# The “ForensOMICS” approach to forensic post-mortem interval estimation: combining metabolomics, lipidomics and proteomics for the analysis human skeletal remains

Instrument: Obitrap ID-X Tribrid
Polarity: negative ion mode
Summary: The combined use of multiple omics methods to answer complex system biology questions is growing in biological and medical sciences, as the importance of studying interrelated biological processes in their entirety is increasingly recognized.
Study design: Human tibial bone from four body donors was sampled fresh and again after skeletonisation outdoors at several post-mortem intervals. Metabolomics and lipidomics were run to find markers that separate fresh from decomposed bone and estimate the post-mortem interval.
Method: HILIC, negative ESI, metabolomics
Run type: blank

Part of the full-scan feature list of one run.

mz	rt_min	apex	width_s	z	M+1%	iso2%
605.888	9.24	2.8e4	7	-	-	-
898.824	9.24	2.7e4	5	-	-	-
230.970	9.24	1.3e4	7	-	-	-
708.879	9.24	1.1e4	8	-	-	-
640.891	9.24	9.8e3	8	-	-	-
782.832	9.24	9.6e3	5	-	-	-
618.847	9.24	7.8e3	3	-	-	-
694.862	9.24	5.1e4	8	1	17	-
537.901	9.24	3.7e4	8	-	-	-
500.881	9.24	1.1e4	3	-	-	-
524.895	9.24	1.0e4	5	-	-	-
613.853	9.24	9.7e3	5	-	-	-
569.370	9.24	7.6e3	3	-	-	-
672.859	9.25	8.5e3	7	-	-	-
689.838	9.25	7.5e3	6	-	-	-
221.031	9.25	6.2e4	7	-	-	-
602.863	9.25	1.7e4	7	-	-	-
580.874	9.25	9.1e3	1	-	-	-
344.979	9.25	8.5e3	12	-	-	-
401.925	9.26	5.1e4	12	-	-	-
374.906	9.26	2.7e4	10	-	-	-
285.047	9.26	1.2e4	7	-	-	-
303.057	9.26	8.5e3	7	-	-	-
412.966	9.26	8.3e3	8	-	-	-
740.847	9.26	7.7e3	6	-	-	-
558.887	9.26	6.7e4	9	1	12	-
626.875	9.26	6.2e4	8	1	12	-
776.866	9.26	1.2e4	7	-	-	-
267.036	9.27	3.4e4	7	-	-	-
323.044	9.27	1.2e4	7	-	-	-
179.056	9.27	9.0e3	6	-	-	-
616.846	9.27	7.6e3	4	-	-	-
469.913	9.28	4.5e4	9	-	-	-
424.928	9.28	4.4e4	12	1	9	-
575.877	9.28	8.6e3	6	-	-	-
542.871	9.28	7.6e3	3	-	-	-
490.900	9.28	5.0e4	10	-	-	-
422.912	9.29	2.7e4	7	-	-	-
158.082	9.29	1.1e4	17	-	-	-
333.938	9.29	6.2e4	18	-	-	-
